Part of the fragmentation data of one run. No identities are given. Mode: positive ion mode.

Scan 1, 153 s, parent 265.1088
- 81.0690|8
- 115.0573|12
- 131.0838|12
- 145.0659|8
- 157.0668|13
- 159.0967|8
- 161.0970|15
- 168.0421|7
- 185.1215|7
- 187.0701|9
- 189.0899|9
- 192.0741|11
- 206.0938|12
- 249.1118|100

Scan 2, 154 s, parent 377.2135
- 100.9902|7
- 149.0150|16
- 168.0381|7
- 189.0871|7
- 191.0493|7
- 281.1707|9
- 305.0944|10
- 314.1628|13
- 320.0957|9
- 354.1397|8
- 356.0771|8
- 375.1964|12
- 375.2244|8
- 377.2166|100

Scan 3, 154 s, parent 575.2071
- 189.0589|10
- 203.1121|12
- 258.0719|10
- 275.1111|10
- 281.9987|10
- 287.0618|12
- 293.1220|10
- 321.1437|12
- 325.7842|10
- 412.0420|11
- 417.1685|13
- 476.1223|12
- 495.1281|10
- 575.2054|100

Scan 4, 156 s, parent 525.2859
- 115.0473|2
- 117.0704|2
- 149.0253|2
- 167.0338|2
- 219.1003|13
- 220.1056|4
- 231.0604|2
- 244.0906|3
- 265.1392|2
- 279.1255|2
- 335.1260|2
- 425.0114|2
- 463.1362|2
- 525.2882|100

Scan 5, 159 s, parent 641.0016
- 163.0827|50
- 212.9075|43
- 225.1083|41
- 269.0355|41
- 319.9484|43
- 404.1241|49
- 447.0687|41
- 456.9796|44
- 473.9036|43
- 508.3310|41
- 544.1371|50
- 622.0436|57
- 637.9813|49
- 641.0081|100

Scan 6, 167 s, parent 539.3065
- 129.0983|4
- 155.0806|4
- 159.0780|4
- 181.0510|22
- 197.0813|5
- 199.0590|4
- 205.0768|4
- 304.2059|4
- 317.1186|4
- 325.0896|4
- 329.0373|4
- 499.5452|4
- 536.0397|5
- 539.3047|100

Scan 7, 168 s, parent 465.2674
- 85.0211|5
- 151.0313|5
- 153.1278|7
- 193.9968|4
- 205.0903|5
- 216.1363|4
- 223.0352|5
- 311.0772|4
- 318.1228|6
- 345.1367|4
- 408.9789|6
- 417.1817|7
- 463.2152|4
- 465.2667|100

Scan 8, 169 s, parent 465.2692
- 107.0782|5
- 141.0177|5
- 151.0219|9
- 180.0765|6
- 191.0670|5
- 235.1270|6
- 246.0639|5
- 267.0864|5
- 359.0585|5
- 377.0205|6
- 379.1621|5
- 379.1935|7
- 463.2635|8
- 465.2668|100

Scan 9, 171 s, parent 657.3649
- 140.0735|3
- 162.1362|2
- 166.0963|2
- 179.0709|3
- 179.1383|2
- 230.0494|2
- 385.0777|3
- 393.1888|8
- 394.1944|4
- 477.2164|2
- 493.1237|2
- 555.2591|3
- 616.5545|2
- 657.3700|100

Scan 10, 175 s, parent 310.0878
- 107.0502|60
- 129.0700|62
- 173.0041|67
- 179.0146|56
- 182.9980|81
- 235.0119|56
- 242.0057|60
- 243.1292|62
- 245.0740|69
- 258.0335|58
- 263.0734|79
- 275.0835|52
- 301.1158|52
- 308.1609|100

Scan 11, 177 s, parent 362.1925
- 138.0639|8
- 139.0331|5
- 161.0600|8
- 162.0638|5
- 166.0895|5
- 205.1052|6
- 207.0275|11
- 217.0146|8
- 232.1095|7
- 269.1006|9
- 303.1183|6
- 354.2587|6
- 360.1853|8
- 362.1914|100

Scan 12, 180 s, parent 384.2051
- 87.0444|4
- 113.9865|4
- 151.0488|4
- 165.0557|4
- 189.0917|4
- 201.0570|5
- 253.0572|4
- 258.1710|5
- 262.9331|4
- 373.2283|6
- 381.7044|5
- 382.1269|4
- 382.1974|13
- 384.2036|100

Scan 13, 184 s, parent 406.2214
- 166.0907|4
- 175.0187|4
- 188.1029|3
- 205.0395|3
- 231.1516|5
- 250.0568|3
- 258.0860|4
- 324.1173|5
- 365.0799|3
- 384.4687|3
- 395.2206|9
- 403.2104|3
- 404.1646|4
- 406.2177|100

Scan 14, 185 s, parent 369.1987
- 145.1062|9
- 168.1042|9
- 175.0312|11
- 229.9550|8
- 234.0871|8
- 273.1272|10
- 297.7551|11
- 320.8930|10
- 330.0370|12
- 330.1467|8
- 349.0175|11
- 367.1488|9
- 367.2124|69
- 369.1968|100

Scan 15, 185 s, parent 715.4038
- 181.0517|5
- 230.9924|6
- 240.0741|4
- 255.9915|4
- 258.0430|6
- 292.0257|4
- 374.0273|6
- 408.1781|4
- 499.1714|5
- 583.1791|4
- 622.0281|11
- 653.1424|5
- 713.2399|6
- 715.4072|100

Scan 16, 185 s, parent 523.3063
- 132.9874|10
- 181.0517|17
- 185.0794|13
- 216.0669|9
- 222.1103|12
- 267.1221|10
- 293.0877|8
- 297.1922|8
- 315.1195|8
- 316.1611|9
- 374.9934|8
- 412.1315|8
- 424.9255|8
- 523.3130|100

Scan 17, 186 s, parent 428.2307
- 127.0366|7
- 147.0716|10
- 162.0907|9
- 177.1140|8
- 211.9802|7
- 294.1537|9
- 306.0474|7
- 349.0986|8
- 366.0768|7
- 380.9404|9
- 413.7979|12
- 414.4633|8
- 418.2404|8
- 428.2339|100

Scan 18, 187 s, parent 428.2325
- 133.0823|5
- 166.0871|18
- 177.1090|6
- 219.7443|5
- 232.0710|7
- 276.1206|4
- 299.1765|4
- 302.9723|4
- 345.0319|5
- 417.7415|7
- 418.4644|4
- 426.2272|9
- 426.7284|4
- 428.2321|100

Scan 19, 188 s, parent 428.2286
- 89.0601|53
- 102.0643|55
- 124.9938|51
- 129.1051|67
- 177.1071|59
- 188.1082|75
- 193.0503|55
- 212.0686|55
- 231.1767|53
- 232.0766|100
- 273.1165|57
- 326.9999|61
- 363.1866|67
- 411.1743|53

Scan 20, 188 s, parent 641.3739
- 149.0612|5
- 213.0122|4
- 227.0575|6
- 249.1290|5
- 325.1324|4
- 420.1600|4
- 425.3681|4
- 494.0805|4
- 515.4536|5
- 538.0472|4
- 539.9938|5
- 560.0607|5
- 566.1793|5
- 641.3713|100

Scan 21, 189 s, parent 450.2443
- 89.0704|6
- 166.0868|6
- 196.0888|6
- 231.0533|5
- 249.1021|6
- 254.1417|6
- 278.0851|6
- 344.1516|5
- 372.1009|6
- 426.1000|5
- 447.7396|15
- 448.2347|9
- 448.2733|5
- 450.2473|100

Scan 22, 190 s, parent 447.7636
- 119.0038|92
- 181.0468|67
- 189.0892|89
- 191.0247|72
- 193.0788|83
- 229.0727|89
- 229.9205|72
- 232.1281|100
- 249.0947|75
- 307.1277|83
- 311.0801|69
- 331.1046|72
- 343.1161|72
- 384.3206|72

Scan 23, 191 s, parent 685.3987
- 230.9096|5
- 343.0961|7
- 368.1343|6
- 377.0298|6
- 410.2161|6
- 426.1200|11
- 475.1311|6
- 501.1359|7
- 527.0914|7
- 529.1599|6
- 543.2489|7
- 622.0278|6
- 683.3977|9
- 685.3989|100

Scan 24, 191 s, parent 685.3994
- 203.0617|3
- 300.9985|3
- 376.7473|3
- 426.2183|3
- 438.6576|3
- 467.8651|3
- 541.1362|3
- 544.1742|4
- 558.6556|3
- 572.4151|3
- 602.0840|4
- 647.2603|3
- 683.3773|3
- 685.3998|100

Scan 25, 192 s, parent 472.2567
- 86.1007|6
- 90.0592|5
- 111.0801|5
- 133.0874|9
- 165.1067|5
- 198.9896|6
- 369.1543|6
- 374.0999|5
- 385.1292|5
- 399.0470|5
- 425.9938|5
- 469.2490|14
- 470.2098|6
- 472.2567|100

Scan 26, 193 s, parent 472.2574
- 87.0446|3
- 133.0894|4
- 279.0385|3
- 298.1781|3
- 341.1370|3
- 355.1443|3
- 396.2328|3
- 455.8022|3
- 461.2581|3
- 469.2436|12
- 469.7521|8
- 470.3084|3
- 470.7565|5
- 472.2592|100

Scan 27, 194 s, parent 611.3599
- 185.9678|6
- 223.0932|6
- 229.1173|6
- 234.9343|6
- 253.0356|5
- 276.0625|8
- 280.0072|7
- 286.1264|7
- 325.0307|8
- 348.9937|6
- 447.1530|6
- 531.5630|6
- 541.1108|6
- 611.3640|100

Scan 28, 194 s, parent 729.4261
- 168.8853|8
- 323.1518|6
- 345.0238|7
- 356.0706|6
- 388.1613|8
- 397.0654|6
- 418.0590|6
- 436.9103|7
- 437.9850|7
- 478.9604|7
- 622.0316|12
- 640.0159|7
- 718.1700|6
- 729.4282|100

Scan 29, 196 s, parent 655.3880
- 174.0486|6
- 195.1037|7
- 204.0743|7
- 205.0495|6
- 241.0783|7
- 321.7619|8
- 345.0428|7
- 363.1770|6
- 367.1540|6
- 572.8466|6
- 586.9927|7
- 593.2156|6
- 653.3079|14
- 655.3911|100

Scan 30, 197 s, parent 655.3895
- 173.0131|7
- 224.9923|6
- 299.1193|6
- 343.0161|6
- 349.0519|6
- 366.0061|6
- 417.9181|9
- 423.0998|8
- 515.9792|6
- 538.8461|6
- 553.9582|9
- 570.8746|6
- 650.9019|7
- 655.3852|100

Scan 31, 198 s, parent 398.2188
- 157.0218|9
- 168.0211|13
- 183.1307|10
- 268.9816|9
- 286.9787|13
- 290.0318|9
- 297.0573|9
- 300.0588|10
- 324.0902|10
- 333.1042|10
- 346.9932|17
- 356.9964|15
- 361.3983|11
- 398.2216|100

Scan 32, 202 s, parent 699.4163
- 123.1121|8
- 181.0488|12
- 277.9861|7
- 307.1164|7
- 507.0634|7
- 532.0442|7
- 592.4510|8
- 622.0059|9
- 644.0027|18
- 696.3742|10
- 697.0865|12
- 697.1664|7
- 697.2484|59
- 699.4109|100

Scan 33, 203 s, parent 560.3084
- 129.0869|6
- 251.1222|6
- 264.1567|6
- 361.2864|6
- 384.9560|6
- 401.1498|6
- 494.7238|6
- 508.9891|6
- 518.3304|6
- 537.3176|6
- 543.1331|7
- 557.8342|10
- 558.2904|12
- 560.3105|100

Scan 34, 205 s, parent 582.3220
- 237.9373|8
- 243.9305|7
- 303.0797|7
- 330.1343|10
- 363.0255|8
- 398.3491|8
- 400.8274|8
- 437.2023|7
- 439.0673|8
- 558.7687|10
- 579.3477|8
- 579.8514|11
- 580.3296|8
- 582.3201|100

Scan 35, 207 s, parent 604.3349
- 112.9870|10
- 171.0993|10
- 221.1417|16
- 235.0226|11
- 236.0897|9
- 341.9917|11
- 353.2077|10
- 365.9272|10
- 398.9467|12
- 410.1255|10
- 445.1517|12
- 518.0425|10
- 602.2916|10
- 604.3376|100

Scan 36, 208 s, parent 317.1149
- 107.0501|16
- 133.0556|13
- 149.0453|10
- 185.0321|13
- 201.0065|18
- 203.0325|18
- 215.1215|13
- 227.0870|10
- 251.0995|13
- 257.0965|10
- 267.0371|15
- 291.0349|19
- 293.0424|12
- 317.1185|100

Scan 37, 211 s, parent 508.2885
- 133.0608|9
- 133.0843|13
- 144.0070|8
- 173.0989|10
- 221.1421|14
- 327.1476|10
- 330.1490|8
- 338.1155|8
- 419.1753|8
- 478.2628|8
- 501.9934|8
- 505.2874|13
- 505.7862|12
- 508.2840|100

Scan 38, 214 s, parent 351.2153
- 123.0510|4
- 135.0473|4
- 151.0392|4
- 195.1079|4
- 211.0362|5
- 233.0046|5
- 279.1607|6
- 292.0546|4
- 331.9683|6
- 334.2076|6
- 343.2285|4
- 349.1696|8
- 349.1986|13
- 351.2166|100

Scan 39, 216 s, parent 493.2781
- 89.0589|9
- 133.0818|9
- 155.1003|9
- 169.0719|9
- 207.0468|9
- 210.0811|8
- 237.0236|9
- 268.9869|9
- 276.9603|9
- 337.0923|9
- 429.0581|10
- 473.2526|9
- 491.2535|16
- 493.2835|100

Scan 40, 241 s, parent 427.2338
- 97.0602|8
- 165.0205|12
- 244.9288|10
- 257.1348|8
- 291.0037|11
- 305.0454|8
- 347.1831|8
- 352.6642|8
- 405.2075|7
- 413.4963|8
- 425.1733|8
- 425.1986|8
- 425.2535|8
- 427.2310|100

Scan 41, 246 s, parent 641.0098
- 147.1014|26
- 181.9156|24
- 201.1112|28
- 250.1105|26
- 307.1744|23
- 342.2337|22
- 429.1763|21
- 456.9662|23
- 531.5228|26
- 554.9841|22
- 602.0314|34
- 617.8005|21
- 639.3583|33
- 641.0057|100

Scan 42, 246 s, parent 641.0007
- 192.0307|33
- 250.9798|34
- 296.0932|38
- 363.0681|37
- 422.7194|34
- 461.2735|38
- 483.1548|35
- 576.1750|35
- 598.9576|35
- 602.0212|100
- 622.0421|35
- 638.4012|43
- 639.3686|35
- 640.9959|60

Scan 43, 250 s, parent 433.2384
- 102.0662|11
- 126.0927|18
- 153.0257|13
- 171.1036|18
- 190.1133|13
- 227.1245|48
- 228.1311|20
- 245.1395|56
- 246.1409|19
- 328.1075|14
- 349.0218|13
- 397.2215|25
- 415.2378|100
- 416.2385|14

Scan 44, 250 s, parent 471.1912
- 101.0168|7
- 117.0575|7
- 117.9958|9
- 171.1096|7
- 245.0662|26
- 253.0963|7
- 263.0826|13
- 297.0526|7
- 301.0983|10
- 302.1031|18
- 319.1070|11
- 429.0406|9
- 453.2482|7
- 471.1893|100

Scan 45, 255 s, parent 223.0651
- 112.9908|66
- 131.0060|58
- 133.0583|66
- 150.0452|54
- 177.0520|54
- 180.9459|66
- 180.9694|84
- 183.0131|60
- 191.9980|50
- 198.9969|60
- 202.1015|66
- 207.0291|84
- 207.0532|62
- 223.0653|100

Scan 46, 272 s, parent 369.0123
- 172.9621|49
- 180.1424|46
- 214.0978|40
- 245.1243|43
- 248.9973|40
- 254.9136|44
- 269.9303|49
- 303.0975|60
- 321.1234|43
- 333.0021|46
- 337.7319|65
- 349.0007|100
- 350.2109|47
- 358.0078|62

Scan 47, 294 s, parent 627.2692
- 99.0807|8
- 208.9652|10
- 227.1329|12
- 245.0739|13
- 263.0799|18
- 352.9644|8
- 401.1519|11
- 417.0036|8
- 457.1701|9
- 560.0241|10
- 591.2365|8
- 624.0367|100
- 625.0474|15
- 627.2737|37

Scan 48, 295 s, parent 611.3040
- 81.0698|9
- 109.1029|14
- 132.0755|12
- 133.0786|11
- 246.0801|10
- 256.9662|10
- 301.1050|10
- 484.0759|9
- 510.1686|10
- 537.8179|11
- 575.5164|9
- 583.2447|9
- 608.4003|9
- 611.3078|100

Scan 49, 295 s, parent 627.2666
- 100.0889|9
- 227.1283|22
- 245.9358|19
- 272.9322|9
- 301.1024|9
- 393.9692|9
- 471.1972|9
- 477.9914|9
- 541.9938|12
- 589.4157|9
- 623.0344|13
- 624.0344|100
- 625.0339|34
- 627.2754|44

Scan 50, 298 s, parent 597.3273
- 89.0598|10
- 213.1498|11
- 306.1960|9
- 409.2449|15
- 411.1161|9
- 415.1979|10
- 437.2241|9
- 448.0698|10
- 496.0744|11
- 530.3046|9
- 548.5159|10
- 577.3293|10
- 595.3381|45
- 597.3238|100

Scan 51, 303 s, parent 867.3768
- 135.0074|10
- 370.9215|13
- 381.0508|11
- 381.2011|11
- 437.1899|20
- 449.2785|11
- 453.1644|100
- 454.1848|22
- 455.1568|17
- 605.3583|12
- 663.6325|11
- 673.2838|14
- 863.1708|11
- 863.4800|13

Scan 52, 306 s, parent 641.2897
- 227.0609|19
- 227.1292|26
- 245.0658|17
- 246.1243|18
- 263.0822|34
- 301.0988|24
- 321.1926|18
- 363.0590|16
- 381.1740|16
- 418.9963|17
- 453.1912|19
- 471.1837|22
- 636.3094|18
- 641.2850|100

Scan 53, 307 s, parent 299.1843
- 135.0812|12
- 140.1441|8
- 205.0244|8
- 207.1727|8
- 223.0611|10
- 229.1010|9
- 232.0626|12
- 239.0879|8
- 248.9659|13
- 253.1190|10
- 280.2233|13
- 281.2142|8
- 297.2264|8
- 299.1821|100

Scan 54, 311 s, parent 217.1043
- 132.9530|5
- 134.8859|6
- 136.9565|5
- 152.0559|9
- 153.0684|9
- 156.9754|6
- 159.0562|10
- 170.0807|7
- 178.9968|8
- 190.0973|8
- 199.2106|8
- 211.9983|8
- 212.9977|7
- 217.1055|100

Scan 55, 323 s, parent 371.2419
- 97.1027|86
- 109.1033|80
- 176.8893|77
- 245.1244|74
- 246.1177|86
- 259.0968|100
- 312.9745|89
- 326.1649|100
- 331.9570|83
- 339.2752|86
- 347.9960|91
- 349.0113|80
- 353.9701|80
- 371.2446|86

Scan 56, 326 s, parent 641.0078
- 140.1004|25
- 189.1124|22
- 202.1056|26
- 227.1272|38
- 249.1672|22
- 259.1474|20
- 307.9054|20
- 384.2490|19
- 453.2437|20
- 567.0591|20
- 574.2898|19
- 623.3574|26
- 626.5432|19
- 641.0132|100

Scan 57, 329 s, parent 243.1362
- 109.0648|5
- 169.0950|8
- 211.0078|5
- 227.1076|4
- 227.9790|8
- 243.1361|100

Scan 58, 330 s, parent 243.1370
- 96.9188|7
- 99.9859|5
- 185.0421|5
- 207.0530|6
- 210.1268|9
- 217.0922|7
- 226.1904|4
- 230.0470|7
- 240.0080|8
- 241.0102|5
- 243.1380|100

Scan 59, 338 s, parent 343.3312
- 123.0826|9
- 133.0318|8
- 163.1155|10
- 188.0172|8
- 208.0249|9
- 215.1821|7
- 268.9640|10
- 282.2786|81
- 313.1481|8
- 318.0918|8
- 332.1101|11
- 341.1711|10
- 341.2810|11
- 343.3336|100

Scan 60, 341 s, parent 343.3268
- 133.0974|7
- 169.0983|6
- 183.0242|5
- 201.1840|5
- 220.9712|5
- 222.9060|5
- 230.1183|5
- 247.1040|5
- 282.2816|42
- 283.2768|10
- 313.6870|5
- 341.2119|6
- 341.2427|7
- 343.3319|100
